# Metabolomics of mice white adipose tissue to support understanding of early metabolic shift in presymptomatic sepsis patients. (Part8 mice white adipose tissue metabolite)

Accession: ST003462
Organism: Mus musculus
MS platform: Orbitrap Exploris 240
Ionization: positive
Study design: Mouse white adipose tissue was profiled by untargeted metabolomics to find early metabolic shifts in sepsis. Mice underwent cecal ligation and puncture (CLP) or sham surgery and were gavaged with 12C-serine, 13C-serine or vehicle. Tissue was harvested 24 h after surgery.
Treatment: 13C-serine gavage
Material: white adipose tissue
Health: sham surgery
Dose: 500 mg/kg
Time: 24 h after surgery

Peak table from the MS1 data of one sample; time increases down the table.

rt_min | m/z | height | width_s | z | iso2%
12.08 | 554.429 | 2.4e5 | 9 | 1 | -
12.08 | 213.160 | 8.2e4 | 61 | - | -
12.08 | 361.222 | 7.8e4 | 8 | - | -
12.08 | 133.960 | 6.4e4 | 28 | - | -
12.09 | 551.345 | 7.4e4 | 15 | - | -
12.09 | 67.054 | 6.1e4 | 5 | - | -
12.09 | 246.178 | 5.4e4 | 3 | - | -
12.09 | 422.311 | 5.3e4 | 8 | - | -
12.10 | 73.969 | 6.7e4 | 4 | - | -
12.10 | 393.297 | 6.1e4 | 8 | - | -
12.12 | 388.342 | 1.6e5 | 6 | - | -
12.12 | 746.563 | 1.0e5 | 5 | - | -
12.12 | 297.242 | 6.8e4 | 18 | - | -
12.12 | 448.350 | 6.5e4 | 10 | - | -
12.12 | 309.936 | 5.5e4 | 5 | - | -
12.13 | 587.868 | 7.4e4 | 19 | - | -
12.13 | 481.890 | 6.4e4 | 11 | - | -
12.13 | 103.075 | 6.2e4 | 7 | - | -
12.13 | 311.294 | 6.1e4 | 11 | - | -
12.13 | 336.326 | 5.5e4 | 13 | - | -
12.13 | 372.319 | 4.9e4 | 4 | - | -
12.15 | 131.070 | 7.7e4 | 43 | - | -
12.15 | 347.125 | 6.0e4 | 14 | - | -
12.15 | 556.441 | 5.5e4 | 13 | - | -
12.16 | 513.322 | 1.2e5 | 68 | - | -
12.16 | 85.101 | 8.5e4 | 107 | - | -
12.16 | 511.403 | 8.2e4 | 6 | - | -
12.16 | 244.227 | 7.6e4 | 18 | - | -
12.16 | 719.703 | 6.5e4 | 20 | - | -
12.16 | 230.890 | 5.4e4 | 4 | - | -
12.17 | 88.022 | 7.5e4 | 39 | - | -
12.18 | 702.536 | 1.4e5 | 7 | - | -
12.18 | 469.296 | 7.9e4 | 14 | - | -
12.18 | 153.127 | 7.4e4 | 13 | - | -
12.18 | 87.086 | 6.6e4 | 5 | - | -
12.18 | 148.097 | 6.4e4 | 21 | - | -
12.19 | 510.400 | 2.4e5 | 10 | - | -
12.19 | 119.086 | 6.9e4 | 5 | - | -
12.19 | 337.932 | 5.9e4 | 11 | - | -
12.19 | 695.499 | 5.7e4 | 5 | - | -
12.19 | 454.767 | 5.5e4 | 7 | - | -
12.19 | 319.284 | 5.4e4 | 12 | - | -
12.19 | 352.305 | 5.0e4 | 5 | - | -
12.20 | 658.510 | 1.7e5 | 9 | - | -
12.20 | 543.842 | 9.1e4 | 13 | - | -
12.20 | 267.230 | 8.8e4 | 27 | - | -
12.20 | 84.044 | 7.7e4 | 35 | - | -
12.20 | 199.133 | 7.5e4 | 17 | - | -
12.20 | 125.032 | 7.0e4 | 14 | - | -
12.20 | 328.012 | 6.8e4 | 15 | - | -
12.20 | 133.960 | 6.4e4 | 11 | - | -
12.20 | 129.048 | 5.2e4 | 7 | - | -
12.21 | 466.374 | 1.7e5 | 9 | - | -
12.21 | 730.530 | 8.8e4 | 7 | - | -
12.21 | 184.133 | 6.8e4 | 6 | - | -
12.21 | 127.112 | 6.5e4 | 17 | - | -
12.21 | 114.055 | 5.6e4 | 12 | - | -
12.22 | 344.316 | 1.7e5 | 6 | - | -
12.22 | 615.488 | 1.1e5 | 5 | - | -
12.22 | 565.855 | 8.5e4 | 14 | - | -
12.22 | 446.802 | 8.0e4 | 168 | - | -
12.22 | 445.288 | 7.8e4 | 13 | - | -
12.22 | 200.164 | 6.7e4 | 6 | - | -
12.22 | 219.138 | 5.5e4 | 4 | - | -
12.23 | 331.889 | 7.8e4 | 59 | - | -
12.23 | 549.455 | 5.9e4 | 9 | - | -
12.24 | 595.371 | 7.7e4 | 12 | - | -
12.24 | 631.393 | 6.8e4 | 7 | - | -
12.25 | 614.484 | 2.2e5 | 8 | - | -
12.25 | 686.505 | 1.3e5 | 7 | - | -
12.25 | 474.415 | 1.1e5 | 28 | - | -
12.25 | 313.310 | 6.7e4 | 26 | - | -
12.25 | 207.159 | 6.1e4 | 14 | - | -
12.25 | 177.112 | 5.8e4 | 11 | - | -
12.27 | 297.279 | 1.8e5 | 9 | - | -
12.27 | 337.272 | 1.0e5 | 72 | - | -
12.27 | 632.277 | 7.4e4 | 11 | - | -
12.27 | 760.463 | 6.7e4 | 17 | - | -
12.28 | 89.964 | 8.5e4 | 29 | - | -
12.28 | 197.154 | 7.9e4 | 14 | - | -
12.28 | 467.301 | 7.7e4 | 6 | - | -
12.28 | 267.268 | 7.1e4 | 9 | - | -
12.28 | 684.297 | 6.4e4 | 6 | - | -
12.28 | 233.175 | 6.1e4 | 11 | - | -
12.28 | 114.066 | 6.0e4 | 3 | - | -
12.28 | 106.086 | 5.9e4 | 10 | - | -
12.29 | 570.458 | 2.5e5 | 7 | 1 | -
12.29 | 172.170 | 8.3e4 | 49 | - | -
12.29 | 477.301 | 8.2e4 | 49 | - | -
12.29 | 97.101 | 7.0e4 | 22 | - | -
12.29 | 193.159 | 5.9e4 | 6 | - | -
12.30 | 538.539 | 7.7e4 | 8 | - | -
12.30 | 193.122 | 7.6e4 | 102 | - | -
12.30 | 288.290 | 5.2e4 | 4 | - | -
12.30 | 628.382 | 5.0e4 | 5 | - | -
12.31 | 642.479 | 1.8e5 | 8 | 1 | -
12.31 | 481.817 | 9.1e4 | 43 | - | -
12.31 | 300.290 | 7.9e4 | 42 | - | -
12.31 | 521.773 | 7.0e4 | 11 | - | -
12.31 | 470.812 | 6.8e4 | 7 | - | -
12.31 | 135.102 | 6.3e4 | 16 | - | -
12.31 | 384.838 | 5.6e4 | 6 | - | -
12.32 | 526.431 | 2.6e5 | 7 | 1 | -
12.32 | 152.969 | 6.4e4 | 32 | - | -
12.32 | 246.178 | 6.3e4 | 9 | - | -
12.33 | 135.117 | 8.1e4 | 191 | - | -
12.33 | 87.085 | 7.5e4 | 5 | - | -
12.33 | 691.351 | 6.1e4 | 7 | - | -
12.33 | 631.392 | 6.1e4 | 9 | - | -
12.33 | 180.102 | 5.1e4 | 7 | - | -
12.34 | 422.348 | 1.2e5 | 17 | - | -
12.34 | 489.315 | 7.8e4 | 6 | - | -
12.34 | 196.126 | 7.3e4 | 12 | - | -
12.34 | 237.148 | 5.0e4 | 7 | - | -
12.35 | 103.050 | 6.6e4 | 5 | - | -
12.35 | 125.032 | 6.2e4 | 6 | - | -
12.37 | 482.405 | 2.7e5 | 8 | 1 | -
12.37 | 415.211 | 8.4e4 | 66 | - | -
12.37 | 440.268 | 6.5e4 | 4 | - | -
12.37 | 503.799 | 6.1e4 | 17 | - | -
12.37 | 142.123 | 5.7e4 | 5 | - | -
12.38 | 479.371 | 3.1e5 | 30 | 1 | -
12.38 | 598.453 | 2.2e5 | 7 | 1 | -
12.38 | 491.309 | 1.0e5 | 73 | - | -
12.38 | 127.075 | 8.3e4 | 78 | - | -
12.38 | 230.183 | 6.7e4 | 37 | - | -
12.38 | 670.233 | 5.8e4 | 4 | - | -
12.38 | 230.890 | 5.7e4 | 5 | - | -
12.39 | 521.829 | 8.0e4 | 26 | - | -
12.39 | 422.311 | 7.5e4 | 32 | - | -
12.39 | 135.102 | 7.2e4 | 4 | - | -
12.39 | 153.127 | 6.5e4 | 4 | - | -
12.39 | 496.421 | 5.4e4 | 4 | - | -
12.40 | 385.379 | 2.0e5 | 6 | - | -
12.40 | 287.258 | 7.6e4 | 10 | - | -
12.40 | 700.261 | 6.9e4 | 8 | - | -
12.40 | 143.107 | 6.8e4 | 7 | - | -
12.40 | 402.358 | 6.6e4 | 20 | - | -
12.40 | 135.969 | 5.4e4 | 9 | - | -
12.41 | 331.284 | 4.8e5 | 8 | 1 | -
12.41 | 438.379 | 2.7e5 | 9 | - | -
12.41 | 237.185 | 7.9e4 | 37 | - | -
12.41 | 319.284 | 7.3e4 | 5 | - | -
12.41 | 291.195 | 7.3e4 | 18 | - | -
12.41 | 213.160 | 6.8e4 | 10 | - | -
12.42 | 313.274 | 5.1e5 | 8 | 1 | -
12.42 | 289.274 | 3.2e5 | 6 | - | -
12.42 | 309.240 | 9.9e4 | 23 | - | -
12.42 | 369.240 | 8.4e4 | 7 | - | -
12.42 | 306.300 | 7.9e4 | 10 | - | -
12.42 | 163.075 | 7.6e4 | 43 | - | -
12.42 | 440.382 | 7.6e4 | 19 | - | -
12.42 | 380.337 | 7.4e4 | 13 | - | -
12.42 | 213.185 | 7.0e4 | 15 | - | -
12.42 | 106.086 | 6.8e4 | 4 | - | -
12.42 | 573.358 | 6.4e4 | 5 | - | -
12.42 | 168.102 | 5.7e4 | 3 | - | -
12.43 | 427.303 | 2.2e5 | 9 | - | -
12.43 | 394.353 | 2.2e5 | 8 | 1 | -
12.43 | 503.887 | 9.5e4 | 17 | 2 | -
12.43 | 434.852 | 8.1e4 | 26 | - | -
12.44 | 511.328 | 7.9e4 | 13 | - | -
12.44 | 555.430 | 6.9e4 | 5 | - | -
12.44 | 471.795 | 6.7e4 | 14 | - | -
12.44 | 369.384 | 6.4e4 | 11 | - | -
12.44 | 337.932 | 6.2e4 | 17 | - | -
12.44 | 376.819 | 5.8e4 | 5 | - | -
12.44 | 499.901 | 5.6e4 | 5 | - | -
12.44 | 495.345 | 5.1e4 | 9 | - | -
12.44 | 320.920 | 5.0e4 | 7 | - | -
12.46 | 439.379 | 2.3e5 | 24 | - | -
12.46 | 350.326 | 1.9e5 | 8 | - | -
12.46 | 377.326 | 1.0e5 | 6 | - | -
12.46 | 199.126 | 7.1e4 | 34 | - | -
12.46 | 225.185 | 7.0e4 | 24 | - | -
12.46 | 343.296 | 6.8e4 | 4 | - | -
12.46 | 103.050 | 6.5e4 | 7 | - | -
12.46 | 700.426 | 5.8e4 | 7 | - | -
12.48 | 333.300 | 2.5e5 | 10 | 1 | -
12.48 | 554.429 | 1.8e5 | 9 | - | -
12.48 | 143.070 | 8.1e4 | 83 | - | -
12.48 | 121.954 | 6.4e4 | 6 | - | -
12.48 | 496.421 | 5.9e4 | 8 | - | -
12.48 | 518.812 | 5.5e4 | 5 | - | -
12.49 | 348.275 | 2.5e5 | 6 | - | -
12.49 | 158.118 | 6.9e4 | 11 | - | -
12.49 | 305.248 | 6.3e4 | 5 | - | -
12.49 | 331.889 | 5.5e4 | 4 | - | -
12.50 | 153.127 | 7.1e4 | 21 | - | -
12.50 | 89.964 | 6.9e4 | 9 | - | -
12.50 | 119.086 | 6.8e4 | 19 | - | -
12.50 | 154.123 | 6.0e4 | 4 | - | -
12.50 | 135.080 | 5.1e4 | 5 | - | -
12.51 | 192.008 | 7.0e4 | 14 | - | -
12.51 | 601.374 | 6.8e4 | 9 | - | -
12.51 | 454.767 | 6.1e4 | 12 | - | -
12.51 | 195.101 | 5.4e4 | 5 | - | -
12.52 | 595.371 | 7.2e4 | 10 | - | -
12.52 | 619.527 | 6.4e4 | 37 | - | -
12.52 | 185.154 | 6.3e4 | 13 | - | -
